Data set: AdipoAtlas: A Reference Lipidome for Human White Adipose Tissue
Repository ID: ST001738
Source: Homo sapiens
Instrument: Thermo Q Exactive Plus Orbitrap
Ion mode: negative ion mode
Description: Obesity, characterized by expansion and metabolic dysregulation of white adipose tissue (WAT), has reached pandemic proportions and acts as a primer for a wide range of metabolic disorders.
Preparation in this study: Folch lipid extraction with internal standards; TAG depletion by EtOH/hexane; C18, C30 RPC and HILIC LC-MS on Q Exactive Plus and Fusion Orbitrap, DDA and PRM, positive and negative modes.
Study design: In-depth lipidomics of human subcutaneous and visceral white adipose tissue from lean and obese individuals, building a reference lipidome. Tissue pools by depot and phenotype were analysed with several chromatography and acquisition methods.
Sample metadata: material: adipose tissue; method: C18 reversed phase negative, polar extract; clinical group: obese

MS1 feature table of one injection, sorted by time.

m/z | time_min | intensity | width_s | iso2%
593.406 | 12.84 | 8.5e4 | 11 | -
963.453 | 12.85 | 4.4e4 | 21 | -
889.449 | 12.85 | 3.7e4 | 20 | -
827.478 | 12.86 | 1.6e5 | 16 | -
908.512 | 12.87 | 5.8e4 | 10 | -
681.474 | 12.87 | 4.7e4 | 15 | -
759.491 | 12.88 | 3.2e5 | 17 | -
805.550 | 12.88 | 1.0e5 | 10 | -
609.521 | 12.88 | 7.2e4 | 10 | -
1054.516 | 12.88 | 6.4e4 | 11 | -
173.926 | 12.88 | 5.8e4 | 156 | -
918.541 | 12.89 | 6.0e5 | 12 | -
852.560 | 12.89 | 3.3e5 | 12 | 5
828.482 | 12.89 | 7.2e4 | 13 | -
631.479 | 12.89 | 6.6e4 | 15 | -
867.543 | 12.89 | 6.3e4 | 11 | -
896.469 | 12.89 | 4.3e4 | 15 | -
206.973 | 12.92 | 4.6e5 | 118 | -
804.547 | 12.92 | 2.2e5 | 10 | -
987.532 | 12.92 | 7.5e4 | 12 | -
840.525 | 12.92 | 2.9e5 | 12 | 28
851.557 | 12.93 | 1.2e6 | 11 | -
986.529 | 12.94 | 1.6e5 | 12 | -
895.466 | 12.94 | 8.1e4 | 21 | -
920.547 | 12.97 | 9.1e4 | 12 | -
843.525 | 12.97 | 5.0e4 | 11 | -
134.865 | 13.03 | 1.3e6 | 12 | -
158.978 | 13.09 | 7.0e5 | 92 | -
717.519 | 13.11 | 7.3e4 | 15 | -
239.949 | 13.11 | 4.3e4 | 25 | -
310.931 | 13.11 | 8.6e5 | 19 | -
216.937 | 13.17 | 6.4e4 | 20 | -
170.833 | 13.17 | 4.4e4 | 15 | -
215.868 | 13.17 | 4.3e4 | 17 | -
259.934 | 13.21 | 6.1e4 | 112 | -
637.432 | 13.22 | 5.6e4 | 9 | -
740.394 | 13.30 | 4.6e4 | 11 | -
814.447 | 13.31 | 4.8e4 | 11 | -
134.866 | 13.32 | 5.7e5 | 13 | -
642.493 | 13.32 | 2.1e5 | 8 | 11
